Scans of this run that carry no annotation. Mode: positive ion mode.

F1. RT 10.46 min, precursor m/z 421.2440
[319.175] 100
[320.098] 4
[337.168] 17
[375.292] 8
[376.286] 70
[403.247] 7
[404.322] 2
[421.246] 3

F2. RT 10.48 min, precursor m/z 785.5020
[120.965] 8
[133.086] 23
[150.813] 5
[177.115] 9
[184.074] 12
[199.168] 31
[207.998] 100
[209.001] 11
[227.200] 53
[232.983] 5
[357.155] 6
[387.243] 6
[476.098] 5
[518.124] 7
[578.522] 27
[600.505] 11

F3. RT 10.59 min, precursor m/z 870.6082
[221.015] 20
[277.217] 22
[282.227] 24
[345.973] 22
[397.435] 30
[582.490] 20
[586.271] 30
[685.726] 59
[735.014] 21
[785.660] 23
[803.633] 36
[806.005] 45
[817.746] 26
[835.683] 24
[852.810] 48
[853.637] 84
[861.781] 100
[870.609] 63

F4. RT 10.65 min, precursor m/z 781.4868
[389.720] 34
[390.358] 73
[593.422] 25
[651.529] 41
[684.030] 35
[696.386] 30
[705.603] 25
[708.825] 29
[717.049] 36
[720.841] 25
[721.569] 51
[723.483] 66
[737.463] 32
[746.568] 34
[749.481] 29
[763.569] 95
[764.667] 100
[773.198] 63

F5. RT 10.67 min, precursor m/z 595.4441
[144.024] 100
[204.110] 74
[369.088] 2
[392.317] 4
[407.320] 2
[463.456] 2
[465.282] 2
[477.402] 2
[479.308] 2
[533.541] 2
[534.764] 6
[535.439] 52
[536.499] 2
[537.385] 10
[559.392] 2
[563.345] 4
[577.375] 17
[578.263] 5

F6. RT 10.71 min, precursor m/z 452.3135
[317.314] 2
[392.274] 24
[393.279] 100
[394.255] 40
[394.882] 3
[411.326] 4
[420.330] 4
[433.420] 2
[434.330] 22
[435.285] 17

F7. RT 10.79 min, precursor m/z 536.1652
[147.066] 3
[149.045] 60
[167.055] 18
[181.026] 4
[221.084] 11
[223.063] 8
[225.043] 8
[239.094] 8
[281.051] 58
[299.062] 100
[326.965] 7
[341.017] 7
[344.976] 33
[359.028] 14
[411.097] 6
[412.100] 4
[415.036] 20
[468.162] 3

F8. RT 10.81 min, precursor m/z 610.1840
[149.045] 16
[167.055] 5
[221.084] 26
[225.042] 3
[239.095] 16
[266.999] 3
[281.051] 13
[285.009] 29
[299.062] 22
[344.976] 5
[355.070] 100
[373.080] 2
[400.985] 10
[415.036] 9
[418.995] 8
[489.054] 2

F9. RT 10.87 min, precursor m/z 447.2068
[165.031] 8
[241.062] 3
[297.125] 6
[335.080] 1
[353.187] 45
[391.143] 23
[447.205] 100

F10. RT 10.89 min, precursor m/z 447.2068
[297.168] 4
[335.144] 3
[353.216] 66
[391.167] 100
[392.029] 3
[428.425] 2
[429.380] 10
[430.341] 3
[431.118] 10

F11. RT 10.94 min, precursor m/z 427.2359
[98.060] 4
[101.060] 11
[108.081] 4
[111.044] 13
[121.101] 3
[123.041] 6
[129.055] 7
[139.112] 6
[140.107] 100
[149.023] 5
[185.117] 7
[193.050] 7
[203.127] 5
[217.086] 4
[255.119] 4
[341.065] 12
[359.075] 7
[427.242] 6

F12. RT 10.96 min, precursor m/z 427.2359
[129.052] 14
[140.170] 34
[185.174] 33
[269.246] 87
[287.238] 23
[297.330] 19
[315.283] 52
[325.291] 8
[339.319] 7
[341.176] 9
[367.289] 20
[369.269] 11
[381.402] 7
[383.346] 8
[395.299] 17
[408.429] 14
[409.321] 96
[410.360] 100

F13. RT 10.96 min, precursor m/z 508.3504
[116.107] 9
[116.144] 8
[131.060] 9
[135.080] 29
[173.095] 12
[173.953] 9
[175.947] 22
[223.132] 100
[227.985] 5
[242.932] 8
[281.817] 5
[291.194] 17
[309.204] 7
[375.255] 8
[386.711] 6
[489.954] 18
[490.354] 6
[490.944] 46

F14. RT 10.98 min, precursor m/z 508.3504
[223.252] 13
[421.164] 8
[450.522] 4
[490.248] 15
[491.366] 100

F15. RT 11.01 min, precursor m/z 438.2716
[298.252] 8
[338.263] 27
[392.314] 3
[393.317] 24
[420.258] 6
[421.288] 100
[421.889] 3

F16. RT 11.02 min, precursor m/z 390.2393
[223.151] 4
[306.272] 100
[307.211] 19
[362.334] 5
[372.316] 11

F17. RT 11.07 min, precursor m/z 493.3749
[102.075] 62
[273.243] 7
[377.057] 8
[381.339] 9
[392.293] 100
[417.338] 24
[419.321] 7
[429.436] 8
[433.202] 20
[435.364] 28
[436.863] 6
[447.962] 19
[449.108] 6
[457.416] 6
[461.377] 12
[474.752] 9
[475.428] 72
[476.392] 29

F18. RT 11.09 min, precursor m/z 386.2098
[214.191] 3
[233.155] 8
[244.281] 4
[249.188] 4
[250.227] 6
[267.108] 5
[323.321] 6
[326.237] 6
[327.272] 5
[328.232] 3
[330.248] 7
[335.863] 11
[341.307] 7
[350.362] 19
[351.308] 14
[354.237] 7
[368.256] 46
[369.235] 100

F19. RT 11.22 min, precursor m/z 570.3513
[102.091] 3
[115.039] 5
[123.117] 36
[140.107] 12
[155.130] 6
[159.065] 10
[176.092] 6
[202.107] 21
[216.123] 100
[242.138] 5
[258.133] 4
[316.199] 2
[356.230] 84
[382.246] 4
[570.350] 18

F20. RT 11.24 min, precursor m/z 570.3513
[159.186] 3
[216.119] 52
[216.977] 3
[258.173] 3
[298.305] 7
[356.280] 100
[357.248] 12
[382.349] 3
[416.324] 3
[438.465] 6
[510.391] 4
[534.562] 3
[535.487] 5
[538.399] 4
[552.381] 12
[553.496] 15
[555.477] 4
[561.284] 3

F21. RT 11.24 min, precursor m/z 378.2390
[102.091] 7
[106.900] 2
[140.107] 9
[210.123] 7
[251.160] 3
[266.184] 100
[277.155] 2
[294.185] 11
[295.167] 5
[302.188] 2
[303.189] 6
[303.227] 2
[304.192] 3
[360.256] 3

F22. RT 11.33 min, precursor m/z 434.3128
[98.984] 12
[102.128] 100
[106.900] 2
[139.073] 3
[140.143] 4
[149.060] 2
[151.073] 4
[221.150] 3
[364.160] 2
[376.259] 13
[416.282] 2

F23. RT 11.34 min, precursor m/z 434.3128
[321.048] 22
[322.041] 15
[322.908] 56
[323.926] 8
[325.062] 15
[332.308] 11
[360.289] 10
[364.277] 11
[374.181] 14
[376.257] 41
[388.301] 9
[392.295] 8
[398.342] 13
[399.272] 18
[402.265] 12
[406.427] 11
[416.340] 100
[417.350] 71

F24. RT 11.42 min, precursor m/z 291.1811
[149.101] 8
[169.077] 13
[179.051] 19
[193.143] 7
[203.133] 4
[217.184] 5
[221.135] 33
[231.184] 4
[233.233] 5
[235.063] 100
[245.270] 11
[249.226] 15
[255.281] 5
[259.197] 6
[263.237] 6
[272.264] 4
[273.186] 61
[274.136] 9

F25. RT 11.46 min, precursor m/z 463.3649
[309.292] 4
[333.276] 4
[351.352] 6
[361.365] 5
[375.462] 13
[376.336] 84
[387.400] 7
[403.235] 15
[405.360] 12
[406.355] 4
[417.513] 5
[427.369] 10
[428.381] 4
[431.455] 15
[445.396] 69
[446.254] 100
[447.172] 5
[454.845] 25

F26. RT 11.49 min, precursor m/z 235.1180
[97.131] 9
[118.157] 13
[123.126] 5
[135.148] 10
[137.093] 5
[147.154] 4
[151.162] 7
[161.159] 11
[163.206] 7
[165.140] 16
[175.129] 10
[177.168] 12
[179.163] 15
[189.173] 12
[193.194] 7
[207.118] 11
[217.158] 100
[218.083] 6

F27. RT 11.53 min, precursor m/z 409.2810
[123.040] 6
[248.297] 6
[283.263] 10
[287.218] 8
[309.253] 5
[321.304] 9
[335.313] 6
[349.216] 14
[351.326] 9
[353.304] 6
[363.333] 10
[364.393] 5
[365.294] 6
[367.282] 5
[373.272] 12
[377.383] 17
[391.337] 100
[392.439] 14

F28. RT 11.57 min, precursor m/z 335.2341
[223.211] 2
[233.260] 2
[265.221] 10
[277.247] 2
[279.283] 5
[289.255] 2
[293.305] 2
[299.263] 2
[303.246] 14
[317.277] 100
[318.285] 2

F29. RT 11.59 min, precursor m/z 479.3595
[366.393] 4
[367.371] 3
[391.343] 4
[392.290] 100
[419.357] 5
[421.357] 7
[447.348] 3
[460.369] 3
[461.464] 18
[462.480] 5
[479.356] 11

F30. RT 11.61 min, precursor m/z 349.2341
[123.114] 5
[149.148] 16
[199.210] 30
[221.182] 4
[247.150] 5
[249.309] 3
[261.245] 3
[267.206] 3
[275.333] 6
[289.315] 3
[291.269] 9
[303.361] 7
[305.292] 5
[313.271] 12
[317.205] 8
[321.328] 5
[331.310] 100
[332.249] 13

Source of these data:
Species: Homo sapiens
Instrument: LTQ Orbitrap Velos
Preparation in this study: MPLEx chloroform/methanol extraction of cells, lipid (organic) phase dried; LC-MS/MS lipidomics in positive mode on a C18 HSS T3 column, LTQ Orbitrap Velos.
Time: 48 h
Method: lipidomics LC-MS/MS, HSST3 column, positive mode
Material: primary lung fibroblasts
Treatment: icMERS-CoV infection
Dataset: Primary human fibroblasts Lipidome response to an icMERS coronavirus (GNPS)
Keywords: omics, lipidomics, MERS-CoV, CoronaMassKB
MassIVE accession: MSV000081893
